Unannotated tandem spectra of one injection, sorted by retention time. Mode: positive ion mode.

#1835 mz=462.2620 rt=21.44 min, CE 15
50-100% | 126.0219; 209.1290; 228.8463; 313.7990; 356.7757; 378.7896
20-50% | 119.0885; 135.0828; 144.0881; 154.8984; 203.1711; 206.8952; 207.0304; 241.1997; 265.8513; 276.2933; 288.7971; 291.1835; 319.2517; 330.8303; 337.7327; 341.8232; 355.8012; 370.8472; 383.9581; 387.7619; 398.7547; 426.7894

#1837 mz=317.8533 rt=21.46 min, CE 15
50-100% | 102.1382; 116.9318; 209.1340; 230.8696
20-50% | 110.9766; 126.0410; 127.8661; 129.8679; 141.0201; 151.8829; 155.8575; 180.8927; 184.8865; 190.8560; 194.9863; 217.8764; 238.8911; 239.8433; 241.8214; 245.0780; 249.8462; 252.8350; 256.8735; 259.8207; 262.8413; 278.9042; 284.8286; 309.3001

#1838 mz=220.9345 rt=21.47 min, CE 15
50-100% | 180.8310; 190.9976
20-50% | 133.9119; 142.0143; 148.9082; 151.9259

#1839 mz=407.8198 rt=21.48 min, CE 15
50-100% | 124.8768; 135.0015; 216.1154; 237.9354; 240.8704; 254.8502; 276.8211; 276.8307; 290.8008; 292.8903; 296.8368; 298.8068; 300.2194; 304.7819; 311.7787; 321.7676; 322.8317; 331.7984; 340.8372; 343.1199; 367.7899; 367.8218; 383.2787; 390.2188; 393.8008
20-50% | 113.9736; 241.8933; 255.8027

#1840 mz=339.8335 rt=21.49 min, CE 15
50-100% | 186.8344; 224.9084; 233.8370
20-50% | 131.9089; 138.9099; 140.0660; 171.8625; 176.8472; 192.9816; 198.0605; 200.0236; 204.8374; 225.8273; 241.2291; 248.0296; 249.8078; 256.8542; 259.0914; 274.8156; 278.8391; 279.8649; 282.8366; 306.8127; 325.3411
5-20% | 209.8544; 258.9794; 262.8565; 278.8566

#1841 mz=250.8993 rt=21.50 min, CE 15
50-100% | 136.0651; 136.9186; 145.8648; 149.9057; 150.9123; 160.8340; 165.8811; 188.8304
20-50% | 130.9040; 133.0528; 162.8839; 172.8632; 180.9164; 185.8790; 200.9204; 227.8150

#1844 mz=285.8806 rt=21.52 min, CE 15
50-100% | 209.8693; 209.8763
20-50% | 128.9087; 156.8660; 171.8577; 227.8821
5-20% | 107.9514; 128.8705; 157.9018; 185.8781; 194.9087; 198.8270; 201.8586; 207.8778; 210.8758; 211.8637; 211.8693; 212.8730; 213.2217; 220.8789; 226.8970; 228.9003; 228.9085; 232.8356; 245.8862; 260.0901; 270.1556; 274.7982

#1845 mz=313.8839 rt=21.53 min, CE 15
50-100% | 176.9089; 187.8339; 189.8497
20-50% | 114.9532; 140.9526; 164.8734; 164.9267; 171.8366; 174.0726; 177.9888; 189.8305; 189.8548; 189.8718; 191.8536; 209.8714; 211.9047; 212.8826; 215.8287; 233.8604; 233.8737; 235.8315; 245.8999; 254.2671; 255.8587; 267.8376; 269.8754; 293.8861; 299.8839

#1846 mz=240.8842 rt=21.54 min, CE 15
50-100% | 136.9041; 172.8611; 205.8734; 224.9168
20-50% | 133.8925; 133.9162; 136.8954; 137.8726; 138.9046; 152.0687; 159.0779; 174.9014; 180.8516; 187.9289; 197.9511

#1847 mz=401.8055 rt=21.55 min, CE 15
50-100% | 127.0894; 150.9120; 176.9898; 213.9010; 222.9169; 234.9872; 249.0518; 249.8224; 264.8047; 268.9347; 277.8335; 287.8334; 295.8112; 297.8200; 310.8024; 314.8178; 316.8079; 316.8381; 337.8511; 344.8346; 355.2187; 355.8222; 355.8712; 366.7531; 368.8703; 369.0159
20-50% | 267.8042; 287.8886

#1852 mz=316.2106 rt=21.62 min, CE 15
50-100% | 128.8958; 145.1043; 148.0608; 184.8798; 184.8917; 194.0577; 213.8541; 214.9265; 220.8831; 220.9527; 238.9319; 241.9931; 247.1901; 249.8780; 254.0910; 256.1038; 258.8424; 270.8414; 281.8346; 287.8019; 290.1510
20-50% | 127.8884; 128.8703; 156.0933; 226.8419; 236.2058; 264.8244; 308.7912

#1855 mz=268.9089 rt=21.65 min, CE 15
50-100% | 138.9143; 147.1179; 192.8709; 198.9256; 209.8728
20-50% | 134.9474; 144.0784; 155.8839; 158.8840; 171.8597; 190.8711; 200.9203; 201.9019; 210.8095; 222.8892; 224.9102; 230.8818; 235.8431; 250.9117; 252.9427
5-20% | 112.9009; 171.8554; 181.9430; 182.8048; 206.8622; 207.8647; 242.9143; 253.8664

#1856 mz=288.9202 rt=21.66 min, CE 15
50-100% | 138.9637; 156.0926; 194.8734; 211.8718; 212.8718; 232.9045
20-50% | 112.9005; 127.8634; 130.0677; 152.9947; 160.0375; 162.9139; 166.9227; 170.8650; 174.8965; 180.9220; 183.8655; 187.8809; 191.8789; 193.8780; 194.8692; 202.8965; 206.9023; 209.8672; 211.8601; 218.8673; 229.8762; 230.8902

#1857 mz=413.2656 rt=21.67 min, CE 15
50-100% | 124.9006; 136.0630; 141.8877; 158.9749; 202.0121; 205.0847; 222.8579; 230.8786; 241.8403; 249.7946; 256.8483; 257.8447; 265.8159; 274.8600; 281.8647; 283.8132; 308.8027; 309.8405; 313.7848; 321.8106; 345.7951; 345.9068; 355.7613
20-50% | 206.8888; 240.8570; 261.7654; 281.7985; 292.9167

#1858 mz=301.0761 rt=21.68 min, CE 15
50-100% | 100.9323; 133.8637; 172.8636; 173.8639; 179.8818; 185.8389; 192.8814; 196.9430; 204.8318; 213.8531; 217.1671; 238.8690; 256.9261; 258.8775; 258.8974
20-50% | 117.0766; 162.8776; 170.9135; 173.8689; 186.8792; 195.8916; 197.8958; 212.8698; 213.8786; 216.8816; 240.8835; 261.8929; 264.8774

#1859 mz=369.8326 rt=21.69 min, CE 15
50-100% | 198.9072; 201.8890; 211.8535; 212.8705; 220.8617; 234.8434; 256.8560; 264.8011; 266.8746; 267.8600; 271.7853; 272.7938; 282.8086; 285.7787; 290.8181; 304.8481; 319.8826; 328.0509; 351.8255; 354.8753; 355.2648; 356.4323
20-50% | 123.0487; 140.9122; 164.9329; 248.8381; 267.8683; 283.0510

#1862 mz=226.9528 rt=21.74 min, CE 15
50-100% | 185.0532
20-50% | 167.9195; 183.0492; 203.8944

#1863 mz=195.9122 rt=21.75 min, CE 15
50-100% | 125.3920

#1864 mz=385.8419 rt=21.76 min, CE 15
50-100% | 192.9055; 209.9874; 226.8877; 236.8209; 255.8412; 256.8473; 257.8623; 274.8589; 283.7907; 283.8026; 287.7939; 293.1871; 293.8313; 294.8002; 300.8773; 302.8139; 334.7809; 368.8964
20-50% | 119.1335; 136.8744; 152.9976; 204.8412; 229.8635; 235.8621; 307.8119; 311.8291; 336.8334; 362.8690

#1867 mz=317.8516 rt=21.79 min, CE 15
50-100% | 118.8974; 169.0273; 186.8772; 190.0548; 204.8974; 297.9987; 304.8093
20-50% | 134.9201; 136.0625; 161.8898; 169.0863; 172.8701; 181.0567; 184.8947; 196.8994; 198.8469; 212.8719; 213.8242; 220.8793; 236.8610; 239.8169; 241.2363; 254.8844; 258.8423; 278.8517; 279.8579; 281.1736; 286.0737

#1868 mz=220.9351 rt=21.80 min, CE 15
50-100% | 153.1014
20-50% | 151.9219; 178.9110; 217.9164

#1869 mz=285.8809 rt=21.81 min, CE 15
50-100% | 209.8708; 209.8760; 229.8717
20-50% | 134.9412; 137.8735; 168.8778; 172.8616; 192.8738; 195.8887; 210.8722; 210.8791; 213.9015; 227.8829; 230.8831; 247.8819; 250.8995
5-20% | 107.8989; 124.9592; 144.8664; 158.8702; 177.8812; 180.0265; 201.0892; 206.1225; 244.1642; 245.8895; 268.9140; 270.9069

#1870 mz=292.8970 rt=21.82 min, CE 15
50-100% | 141.0949; 171.8609; 175.8778; 182.0398; 204.8518; 218.1088; 226.8680; 232.8388; 233.8862; 255.2421; 255.8730; 255.8809
20-50% | 128.8933; 137.1072; 142.9279; 165.8793; 173.8679; 191.8692; 191.8839; 197.8641; 204.8349; 210.8756; 224.7791; 232.8308; 233.9035; 234.8155; 236.2702; 260.7898

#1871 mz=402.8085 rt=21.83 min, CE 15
50-100% | 192.8660; 246.7975; 254.8459; 266.7990; 307.0501; 326.7997
20-50% | 135.0027; 152.0499; 176.8712; 194.8775; 218.8421; 226.8634; 230.0359; 240.8263; 249.7987; 256.1573; 256.8153; 256.8563; 262.0708; 266.8785; 270.0657; 277.8065; 282.1126; 299.8107; 306.7679; 323.8319; 347.7944; 358.7398

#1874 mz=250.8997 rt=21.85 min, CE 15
50-100% | 111.9687; 122.9512; 132.9035; 147.9115; 150.9093; 151.9183; 151.9241; 162.8340; 167.9208; 182.1645; 194.9068; 204.8287; 213.8476; 216.8582
20-50% | 111.8939; 129.9086; 132.9162; 133.9114; 152.8735; 186.9449; 189.0509; 193.9024; 206.0629; 236.9418; 247.7677

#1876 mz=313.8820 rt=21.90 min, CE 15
50-100% | 102.0912; 156.0758; 187.8316
20-50% | 100.0039; 103.0933; 108.0477; 128.1084; 141.0506; 158.0810; 158.0868; 171.8350; 181.8669; 189.0808; 189.8488; 193.8700; 209.8849; 213.8617; 213.8721; 216.1232; 223.8527; 225.1386; 227.1580; 229.1185; 233.8669; 247.1113; 248.8466; 256.0245; 272.8745

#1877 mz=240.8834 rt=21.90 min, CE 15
50-100% | 134.9024; 137.9715; 141.8701; 150.9146; 156.8654; 179.8521

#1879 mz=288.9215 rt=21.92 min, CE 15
50-100% | 172.8577; 198.8506; 209.8701; 210.8731; 210.8819; 214.8289
20-50% | 101.0355; 113.9068; 114.8900; 116.9277; 145.8750; 184.8603; 188.8732; 190.1251; 190.9730; 191.8232; 192.8719; 193.8810; 201.8926; 202.8908; 211.1638; 211.8758; 212.8834; 230.8865; 251.0167; 251.8406; 251.8991; 256.7555

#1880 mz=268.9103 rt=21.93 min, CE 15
50-100% | 188.8172; 192.8717; 200.9987; 210.8788; 212.8666; 236.8746
20-50% | 134.8935; 144.8670; 166.9340; 199.0797; 200.9468; 203.1902; 204.9062; 206.9062; 211.8912; 212.8799; 212.9238; 224.8425; 232.9250; 234.9342; 250.9160; 252.9479; 253.8942; 254.1915; 255.0767
5-20% | 210.8844

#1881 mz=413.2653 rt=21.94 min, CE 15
50-100% | 123.0500; 204.8307; 247.7970; 249.8293; 251.8091; 255.8691; 260.8539; 263.8126; 264.7968; 265.8103; 267.8116; 278.8288; 281.8609; 289.7717; 289.8769; 291.7850; 298.8448; 304.7680; 305.7637; 352.7981; 355.8061; 373.4411; 413.2701
20-50% | 176.8618; 220.1178; 247.7262; 250.8147; 311.8023

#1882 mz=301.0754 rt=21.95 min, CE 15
50-100% | 128.8710; 144.9305; 209.8729; 211.8715; 221.8860; 227.8832; 261.8857; 267.8148
20-50% | 144.8735; 156.1056; 156.8962; 164.8672; 166.9589; 192.8769; 194.8678; 205.8793; 207.8755; 210.8846; 217.8602; 228.8903; 229.8883; 230.9549; 238.8893; 242.8811; 243.8990; 268.8715; 276.9307; 285.9485

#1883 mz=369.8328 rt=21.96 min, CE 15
50-100% | 124.0155; 136.0623; 154.0574; 225.8297; 227.1017; 228.8903; 233.8570; 250.8375; 262.7675; 267.0036; 281.1326; 282.8239; 304.8337; 311.8317; 327.8120
20-50% | 180.8691; 189.0703; 191.8352; 198.9219; 205.9189; 229.9400; 240.8800; 249.8363; 274.7026; 285.8618; 287.8538; 291.1320; 309.7926

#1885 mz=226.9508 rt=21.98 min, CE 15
50-100% | 149.9089
20-50% | 112.9004; 132.9043; 185.1117
5-20% | 116.9110; 126.9004; 136.9025; 139.8900; 146.9805; 208.9397; 215.0864

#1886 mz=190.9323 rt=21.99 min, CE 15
50-100% | 130.9065; 132.9023
20-50% | 106.0735; 107.0495; 108.9319; 126.9020; 133.9015; 134.8961; 148.1160; 150.9115; 152.9063; 181.9396

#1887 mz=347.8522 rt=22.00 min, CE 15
50-100% | 136.0623; 204.8320; 249.8351
20-50% | 204.8382; 223.8494; 248.8266; 254.9470; 266.8324; 266.8397; 267.8357; 271.8464; 282.8710; 283.8462; 284.8446; 287.8472; 293.8266
5-20% | 185.0372; 211.8536; 214.8598; 214.8769; 218.8744; 222.8434; 252.1468; 253.8787; 254.8458; 278.2875; 279.7917; 295.8249

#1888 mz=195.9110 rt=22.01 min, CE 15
50-100% | 106.9523; 120.9509; 121.9520; 136.9286; 138.9611; 145.9463; 154.9010; 178.9205
20-50% | 122.9517

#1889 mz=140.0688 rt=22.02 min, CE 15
50-100% | 110.8749

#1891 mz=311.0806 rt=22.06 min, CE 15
50-100% | 209.8705; 209.8759; 210.8732
20-50% | 108.0438; 156.0786; 187.8307; 189.8486; 209.8494; 211.8709; 227.8730; 227.8840; 250.8990; 267.8522
5-20% | 106.9531; 122.9492; 124.0564; 124.1509; 184.8584; 185.8914; 206.8694; 230.0744; 233.8391; 245.1007; 252.8933; 275.9277; 286.7808; 298.7769; 311.0818

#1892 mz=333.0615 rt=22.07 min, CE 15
50-100% | 131.9036; 133.0406; 140.9157; 170.1098; 202.2127; 205.8350; 232.8322; 232.8396; 268.8710; 284.9310; 315.1994
20-50% | 128.8788; 154.0695; 179.8331; 185.8409; 188.0283; 188.1810; 191.8868; 196.8861; 209.8797; 216.8570; 232.8247; 242.8567; 248.8859; 262.3103; 272.3289; 314.8346; 319.9001

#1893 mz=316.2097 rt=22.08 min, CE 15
50-100% | 132.9043; 136.0616; 148.0342; 172.8624; 188.8613; 189.8711; 193.1044; 204.8930; 209.8779; 226.9008; 233.1915; 244.8966; 252.8530; 252.8946
20-50% | 114.9158; 158.8703; 162.9621; 189.0333; 192.8860; 214.9826; 221.8823; 229.8668; 232.8280; 235.0497; 260.8434; 268.9485; 291.9033; 304.8010

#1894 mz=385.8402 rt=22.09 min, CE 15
50-100% | 140.9599; 197.1327; 211.0369; 226.0712; 249.8326; 256.8463; 264.7987; 267.9150; 271.8428; 289.7984; 339.8488
20-50% | 165.0585; 191.0738; 203.8100; 212.8539; 230.8387; 238.8539; 246.8019; 254.8387; 265.8263; 274.8706; 282.7972; 283.8164; 288.8237; 294.9171; 302.7885; 307.8002; 329.7877

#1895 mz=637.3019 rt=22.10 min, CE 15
50-100% | 184.8857; 262.8716; 376.9552; 379.0485; 395.7730; 410.7323; 483.8046; 485.7391; 524.0302; 548.7415; 553.1690; 574.7171; 576.6063; 618.2026
20-50% | 212.9801; 233.0571; 366.6631; 382.1657; 390.7930; 438.7465; 442.9731; 450.8689; 512.7363; 520.6652; 532.6826; 534.1616; 573.6432; 619.6582

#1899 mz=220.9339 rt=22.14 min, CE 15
50-100% | 122.9527; 132.9038; 180.0999
20-50% | 100.9290; 109.8948; 111.8902; 116.9063; 130.8986; 144.8602; 151.9181; 168.1024; 178.9187; 205.1468
5-20% | 113.1091; 113.9094; 129.1495; 133.9101; 150.9146; 158.8692; 165.8992; 175.9808; 195.1033

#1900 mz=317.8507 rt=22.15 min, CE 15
50-100% | 128.8958; 133.9117; 142.0715; 151.1664; 171.1736; 181.8837; 186.8738; 200.8360; 201.8337; 202.9925; 216.8325; 222.8772; 236.8782; 241.8553; 272.8817; 296.7970
20-50% | 110.9521; 112.8983; 153.0248; 158.9252; 179.8484; 190.8770; 196.8319; 201.8056; 242.8965; 258.8310; 270.8420; 281.0410

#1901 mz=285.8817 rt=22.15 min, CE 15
50-100% | 209.8719
20-50% | 227.8810
5-20% | 128.8710; 132.9039; 165.9135; 169.8489; 178.8861; 187.8304; 192.8663; 194.8729; 195.8029; 211.8682; 212.8697; 212.8762; 212.8824; 224.8385; 225.8816; 228.8806; 231.0147; 241.9375; 250.8969
0-5% | 113.9059; 127.8868; 166.9796; 176.8531; 222.8598; 251.8333; 272.0050

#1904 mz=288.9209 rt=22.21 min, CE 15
50-100% | 128.8740; 270.9044
20-50% | 109.9847; 128.8678; 133.9042; 135.0830; 136.9061; 136.9688; 138.9645; 139.1157; 150.9174; 156.8848; 156.8916; 162.0651; 163.0446; 182.0616; 200.9218; 210.8720; 211.8745; 212.8666; 216.9419; 229.8730; 230.8471; 237.1203; 270.9509
5-20% | 209.8511; 212.8727; 232.9038

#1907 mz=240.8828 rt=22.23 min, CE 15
50-100% | 134.8995; 150.1331; 151.9244; 170.0672; 174.9122; 198.9343
20-50% | 169.9349; 194.8317

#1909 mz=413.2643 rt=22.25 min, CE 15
50-100% | 219.0814; 264.8091; 267.8884; 280.7880; 281.8064; 355.8044; 357.8033; 368.2035; 413.2611
20-50% | 190.8250; 228.8209; 233.8453; 256.8770; 261.1364; 264.7966; 266.8557; 267.8400; 289.7725; 291.7878; 305.7914; 313.7556; 322.9172; 330.8635; 336.7624; 349.7627; 355.7980; 355.8177; 355.8469

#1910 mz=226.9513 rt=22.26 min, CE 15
50-100% | 132.9025; 134.8918; 149.9090; 163.9234; 167.8748; 168.9279; 176.0431; 194.8263
20-50% | 107.0514; 123.0445; 127.8875; 130.9015; 134.8660; 136.9038; 149.9044; 189.9346; 205.8877

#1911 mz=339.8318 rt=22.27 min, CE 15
50-100% | 129.1364; 150.9174; 189.8681
20-50% | 140.0660; 154.9689; 164.9209; 169.1371; 171.8606; 173.8745; 189.8485; 202.8353; 204.8349; 205.8402; 206.8354; 206.9006; 207.8583; 213.8914; 218.8712; 221.8875; 233.8336; 236.8653; 241.8807; 251.8459; 256.8331; 261.8522; 277.8293; 284.8005; 296.9100

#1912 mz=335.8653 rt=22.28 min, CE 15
50-100% | 140.9597; 144.9131; 162.9143; 171.8587; 190.9149; 206.8962; 214.9186; 216.8487; 222.9156; 240.1293; 279.9015; 280.8346; 293.1799; 320.7725
20-50% | 120.9742; 169.8662; 171.8624; 188.2245; 199.0705; 210.9354; 211.8442; 215.8873; 229.8602; 242.8449; 252.3186; 276.8479; 295.0299; 299.8272

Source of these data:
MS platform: Waters SYNAPT G2-S
